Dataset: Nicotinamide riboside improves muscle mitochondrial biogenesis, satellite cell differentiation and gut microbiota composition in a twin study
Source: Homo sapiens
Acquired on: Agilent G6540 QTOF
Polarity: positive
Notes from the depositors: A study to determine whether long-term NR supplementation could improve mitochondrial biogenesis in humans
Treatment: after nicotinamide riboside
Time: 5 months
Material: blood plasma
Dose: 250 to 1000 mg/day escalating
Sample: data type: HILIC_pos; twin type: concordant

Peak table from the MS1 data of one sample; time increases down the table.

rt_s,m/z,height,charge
238,206.191,4.5e2,-
238,372.348,4.4e2,-
238,484.404,3.9e2,-
239,312.326,9.2e2,-
239,311.314,8.4e2,-
239,541.449,6.3e2,-
239,114.064,5.9e2,-
239,185.164,5.6e2,-
240,381.340,6.9e2,-
240,251.185,6.2e2,-
240,923.019,4.5e2,-
240,746.568,4.1e2,-
240,210.161,4.1e2,-
240,408.368,2.1e3,-
240,181.133,5.6e2,-
241,453.344,5.8e2,-
241,224.129,5.0e2,-
241,214.254,3.9e2,-
241,364.139,3.8e2,-
241,266.222,7.9e2,-
241,203.064,6.8e2,-
241,251.154,5.2e2,-
242,316.320,6.9e2,-
243,336.311,1.0e3,-
243,257.148,8.8e2,-
243,237.233,7.4e2,-
243,141.102,5.7e2,-
243,520.335,4.0e2,-
244,658.509,1.0e3,-
244,80.947,7.1e2,-
244,157.170,4.5e2,-
244,497.423,7.5e2,-
244,440.376,5.7e2,-
245,364.340,1.2e3,-
245,179.004,1.2e3,-
245,122.096,6.9e2,-
246,243.288,9.7e2,-
246,212.142,7.1e2,-
246,453.341,5.3e2,-
246,659.512,4.8e2,-
247,131.089,1.3e3,-
247,145.984,5.5e2,-
247,208.134,4.3e2,-
247,171.148,4.3e2,-
247,243.134,4.1e2,-
248,213.144,5.4e2,-
248,680.514,4.5e2,-
248,319.284,3.7e2,-
249,363.312,8.0e2,-
249,282.280,5.0e2,-
249,708.495,4.0e2,-
249,710.206,3.9e2,-
249,152.071,1.1e3,-
249,382.381,7.2e2,-
249,351.330,7.1e2,-
249,923.017,5.3e2,-
249,74.096,3.7e2,-
250,212.145,1.2e3,-
250,146.092,9.4e2,-
250,409.372,8.5e2,-
250,428.384,4.5e2,-
250,227.153,4.2e2,-
250,385.348,4.1e2,-
251,175.071,1.6e3,-
251,378.323,6.8e2,-
251,300.200,5.8e2,-
251,89.060,4.5e2,-
251,227.175,1.2e3,-
251,679.513,9.2e2,-
251,242.223,8.5e2,-
251,497.424,5.9e2,-
251,299.141,4.3e2,-
251,408.330,3.8e2,-
252,192.138,1.9e3,-
252,62.059,5.6e2,-
252,171.151,4.8e2,-
252,243.136,4.7e2,-
252,174.125,6.6e2,-
252,196.145,6.2e2,-
252,211.146,4.9e2,-
252,289.294,3.7e2,-
252,156.115,3.7e2,-
253,84.081,1.4e3,-
253,276.195,8.3e2,-
253,336.315,8.1e2,-
253,496.341,6.3e2,-
253,309.228,5.0e2,-
253,237.230,4.9e2,-
253,184.143,4.2e2,-
253,409.273,4.1e2,-
254,157.133,9.3e2,-
254,212.142,8.3e2,-
254,312.325,7.8e2,-
254,364.142,3.9e2,-
254,100.111,3.8e2,-
254,103.955,2.2e3,-
254,131.049,1.8e3,-
254,103.053,1.5e3,-
254,258.109,9.4e2,-
254,246.108,9.0e2,-
